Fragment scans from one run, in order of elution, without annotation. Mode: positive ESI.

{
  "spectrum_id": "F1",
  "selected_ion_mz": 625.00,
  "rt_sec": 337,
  "MZ": [538.2968,240.1751,564.3632,114.0916,238.1593,538.7974,419.2620,174.0555,479.1542,84.9601,505.3738,331.1487,207.0659,159.0324],
  "rel_int": [1000,954,632,592,566,478,412,381,285,232,229,214,201,196]
}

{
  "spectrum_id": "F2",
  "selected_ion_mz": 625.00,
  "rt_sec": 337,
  "MZ": [240.1754,114.0918,238.1601,564.3632,419.2622,479.1534,538.2975,331.1476,207.0661,84.9602,265.1071,149.0238,279.0938,201.0478],
  "rel_int": [1000,704,642,532,455,409,400,334,279,274,267,246,238,223]
}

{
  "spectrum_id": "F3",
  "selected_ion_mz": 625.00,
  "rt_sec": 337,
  "MZ": [240.1757,114.0922,419.2627,479.1533,238.1601,564.3635,331.1494,265.1080,347.1440,207.0661,84.9600,149.0239,398.2193,279.0950],
  "rel_int": [1000,914,691,632,617,496,448,411,405,382,324,312,278,276]
}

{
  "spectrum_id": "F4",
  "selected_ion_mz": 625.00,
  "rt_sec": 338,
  "MZ": [114.0918,347.1432,240.1756,419.2615,479.1523,564.3634,265.1080,398.2188,238.1597,84.9600,207.0659,433.2410,331.1482,149.0239],
  "rel_int": [1000,975,842,730,667,614,462,415,392,377,366,322,320,317]
}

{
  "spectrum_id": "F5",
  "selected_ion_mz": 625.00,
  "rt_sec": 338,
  "MZ": [347.1433,114.0918,564.3627,419.2619,240.1753,479.1532,265.1077,433.2412,84.9601,398.2202,201.0489,565.3678,279.0941,207.0659],
  "rel_int": [1000,709,701,510,501,366,272,263,258,258,236,220,219,211]
}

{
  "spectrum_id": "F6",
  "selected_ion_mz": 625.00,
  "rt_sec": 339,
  "MZ": [564.3630,347.1437,114.0920,419.2616,240.1756,479.1534,565.3657,433.2412,84.9601,519.3525,265.1077,478.3168,210.1484,201.0477],
  "rel_int": [1000,983,723,481,422,333,322,251,246,237,237,234,223,216]
}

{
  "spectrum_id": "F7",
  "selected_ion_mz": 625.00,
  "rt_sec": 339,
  "MZ": [564.3627,114.0920,347.1436,419.2616,240.1754,560.3094,479.1538,565.3654,265.1075,433.2418,478.3175,222.1285,84.9603,519.3513],
  "rel_int": [1000,620,562,401,398,365,334,299,275,239,237,224,214,187]
}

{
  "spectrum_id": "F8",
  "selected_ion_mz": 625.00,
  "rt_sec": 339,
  "MZ": [564.3631,560.3088,114.0918,222.1286,240.1759,479.1539,419.2625,560.8107,208.1133,565.3654,265.1070,347.1442,433.2415,359.1049],
  "rel_int": [1000,691,627,496,432,384,374,354,307,297,284,266,243,229]
}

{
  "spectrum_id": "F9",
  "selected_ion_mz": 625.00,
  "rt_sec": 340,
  "MZ": [560.3094,564.3632,222.1286,560.8112,114.0919,208.1125,479.1541,240.1762,337.1219,359.1046,419.2626,265.1082,287.1760,475.2522],
  "rel_int": [1000,658,630,524,452,352,349,330,326,298,286,242,238,201]
}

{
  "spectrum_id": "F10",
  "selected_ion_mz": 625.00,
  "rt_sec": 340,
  "MZ": [560.3092,560.8111,222.1285,287.1761,359.1040,337.1218,114.0917,479.1537,564.3629,208.1125,475.2519,240.1754,561.3121,255.0445],
  "rel_int": [1000,520,494,330,322,313,307,294,267,256,235,203,198,189]
}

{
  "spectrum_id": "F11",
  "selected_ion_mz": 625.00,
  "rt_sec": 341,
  "MZ": [560.3093,287.1761,560.8110,359.1045,222.1285,337.1216,257.1294,475.2518,114.0919,255.0444,479.1544,175.0507,208.1125,265.1079],
  "rel_int": [1000,609,521,464,419,414,336,327,327,277,271,216,213,196]
}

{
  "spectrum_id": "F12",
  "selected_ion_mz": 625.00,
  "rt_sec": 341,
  "MZ": [287.1762,359.1046,560.3098,337.1226,257.1294,175.0512,114.0920,255.0447,560.8113,475.2523,190.0744,479.1552,205.0974,222.1279],
  "rel_int": [1000,576,557,530,513,382,333,328,281,276,276,253,241,240]
}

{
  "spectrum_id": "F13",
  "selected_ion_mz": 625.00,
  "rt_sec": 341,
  "MZ": [287.1761,257.1293,175.0508,359.1045,337.1224,190.0741,205.0977,114.0916,272.1523,288.1793,255.0440,560.3089,469.1115,479.1540],
  "rel_int": [1000,528,395,308,296,279,276,210,197,188,169,154,149,134]
}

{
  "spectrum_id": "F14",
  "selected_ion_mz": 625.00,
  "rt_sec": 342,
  "MZ": [287.1763,257.1291,175.0508,205.0974,190.0743,272.1525,288.1790,469.1110,114.0918,359.1042,337.1219,240.1755,237.0767,479.1560],
  "rel_int": [1000,464,337,280,275,191,186,164,153,129,121,116,86,86]
}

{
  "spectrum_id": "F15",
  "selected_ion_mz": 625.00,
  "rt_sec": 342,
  "MZ": [287.1763,257.1295,205.0977,190.0742,175.0509,288.1794,469.1113,240.1754,272.1528,114.0918,237.0765,479.1559,463.2886,519.3497],
  "rel_int": [1000,375,300,276,273,178,176,170,161,141,89,81,67,62]
}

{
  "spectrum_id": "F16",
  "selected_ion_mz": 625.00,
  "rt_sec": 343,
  "MZ": [287.1763,205.0979,190.0742,240.1756,257.1292,175.0511,288.1799,114.0921,469.1114,272.1532,463.2897,479.1559,362.1877,237.0762],
  "rel_int": [1000,352,299,288,259,194,192,171,163,149,86,85,84,84]
}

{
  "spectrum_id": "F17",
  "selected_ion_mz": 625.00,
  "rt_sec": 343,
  "MZ": [287.1759,240.1754,205.0977,190.0741,114.0918,288.1790,257.1292,577.3937,463.2885,175.0507,362.1862,272.1521,469.1118,519.3519],
  "rel_int": [1000,429,366,322,249,174,164,136,131,121,120,119,115,110]
}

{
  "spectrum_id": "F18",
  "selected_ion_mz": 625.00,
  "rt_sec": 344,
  "MZ": [287.1760,240.1753,114.0918,205.0974,190.0740,420.2332,463.2883,577.3946,575.8932,252.1749,582.3218,519.3516,576.3940,186.0427],
  "rel_int": [1000,689,473,411,374,293,287,275,243,221,203,184,176,175]
}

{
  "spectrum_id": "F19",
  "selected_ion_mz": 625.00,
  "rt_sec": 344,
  "MZ": [240.1756,114.0921,582.3221,287.1759,252.1758,420.2337,575.8939,463.2890,582.8238,577.3940,519.3524,205.0975,276.1023,576.3937],
  "rel_int": [1000,989,968,915,617,590,552,543,498,491,444,436,415,385]
}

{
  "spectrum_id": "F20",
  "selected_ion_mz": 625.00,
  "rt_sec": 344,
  "MZ": [582.3226,582.8235,114.0919,240.1752,252.1754,575.8926,463.2874,420.2337,577.3940,576.3937,519.3518,479.1881,287.1762,276.1029],
  "rel_int": [1000,542,523,483,406,365,311,277,258,256,223,220,207,201]
}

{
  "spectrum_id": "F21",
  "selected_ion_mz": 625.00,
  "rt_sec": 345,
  "MZ": [582.3228,582.8238,114.0918,240.1755,252.1758,575.8929,108.0449,90.9675,463.2885,583.3251,576.3943,479.1878,233.0387,149.0240],
  "rel_int": [1000,548,341,309,257,250,242,212,207,190,189,163,155,153]
}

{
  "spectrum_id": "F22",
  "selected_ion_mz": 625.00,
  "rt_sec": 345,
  "MZ": [582.3220,582.8231,108.0448,114.0915,240.1752,90.9673,575.8923,252.1756,233.0383,463.2883,576.3943,583.3241,149.0237,479.1885],
  "rel_int": [1000,518,483,378,346,317,307,264,256,234,207,203,183,174]
}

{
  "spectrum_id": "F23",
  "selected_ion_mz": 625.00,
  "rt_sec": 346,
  "MZ": [108.0449,582.3233,114.0918,90.9674,240.1756,582.8243,575.8926,233.0385,256.1576,463.2881,252.1751,149.0237,576.3948,618.4550],
  "rel_int": [1000,794,545,492,490,415,402,383,332,321,319,288,287,217]
}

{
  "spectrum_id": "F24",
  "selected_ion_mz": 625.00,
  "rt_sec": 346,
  "MZ": [108.0450,114.0919,240.1754,575.8942,256.1575,252.1756,90.9676,582.3225,463.2894,233.0384,576.3943,442.2465,149.0244,315.1791],
  "rel_int": [1000,447,414,382,377,316,313,297,288,261,256,246,233,209]
}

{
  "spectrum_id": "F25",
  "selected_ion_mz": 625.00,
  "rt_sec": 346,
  "MZ": [108.0448,114.0916,575.8928,240.1753,252.1753,256.1575,576.3952,463.2881,229.0478,315.1788,442.2455,279.2068,435.1263,80.0499],
  "rel_int": [1000,458,429,406,364,346,302,270,240,234,228,213,198,196]
}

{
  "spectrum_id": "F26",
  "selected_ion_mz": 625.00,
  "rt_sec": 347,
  "MZ": [108.0450,114.0918,575.8939,240.1749,252.1752,576.3947,229.0482,463.2877,435.1270,315.1780,256.1570,477.2660,279.2074,149.0243],
  "rel_int": [1000,670,650,516,464,422,405,363,354,340,290,261,246,235]
}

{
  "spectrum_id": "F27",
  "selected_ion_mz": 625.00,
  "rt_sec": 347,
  "MZ": [114.0920,575.8934,108.0445,240.1752,252.1759,576.3946,229.0485,463.2883,315.1783,435.1267,519.2781,477.2648,84.9600,244.2059],
  "rel_int": [1000,878,746,673,612,608,552,549,497,411,408,345,322,312]
}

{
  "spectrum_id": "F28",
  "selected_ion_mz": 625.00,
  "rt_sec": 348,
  "MZ": [114.0917,575.8936,519.2786,303.2074,576.3950,240.1753,252.1752,463.2881,315.1783,221.1292,244.2058,477.2663,229.0484,435.1285],
  "rel_int": [1000,979,798,664,658,606,561,540,517,462,443,406,385,344]
}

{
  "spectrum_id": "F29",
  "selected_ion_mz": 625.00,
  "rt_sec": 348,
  "MZ": [303.2075,114.0918,519.2773,575.8932,221.1291,576.3949,240.1758,244.2065,463.2874,252.1752,604.3344,222.1291,315.1783,477.2654],
  "rel_int": [1000,736,722,681,630,474,450,379,352,334,322,320,300,273]
}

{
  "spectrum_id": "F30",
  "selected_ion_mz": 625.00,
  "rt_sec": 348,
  "MZ": [303.2071,221.1289,222.1293,114.0919,604.3345,575.8939,519.2778,240.1752,576.3948,244.2060,604.8370,463.2884,304.2101,513.1369],
  "rel_int": [1000,579,458,406,399,360,332,276,245,228,221,201,186,172]
}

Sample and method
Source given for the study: cover crops
Preparation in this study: Root exudates from hydroponic cultures; Acquity UPLC (T3 column) with Xevo G2-XS Q-TOF, positive mode, DIA acquisition.
Study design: Root exudates of 19 cover crop species grown hydroponically were profiled by LC-MS/MS in DIA mode. The design compares exudate chemistry across crop species, with three replicates per species plus QC, prep and water blanks.
This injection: material: root exudate; setting: hydroponic; method: UPLC T3 column, positive mode, Q-TOF DIA
Dataset: CoverCrop RootExudates LCMS/MS DIA
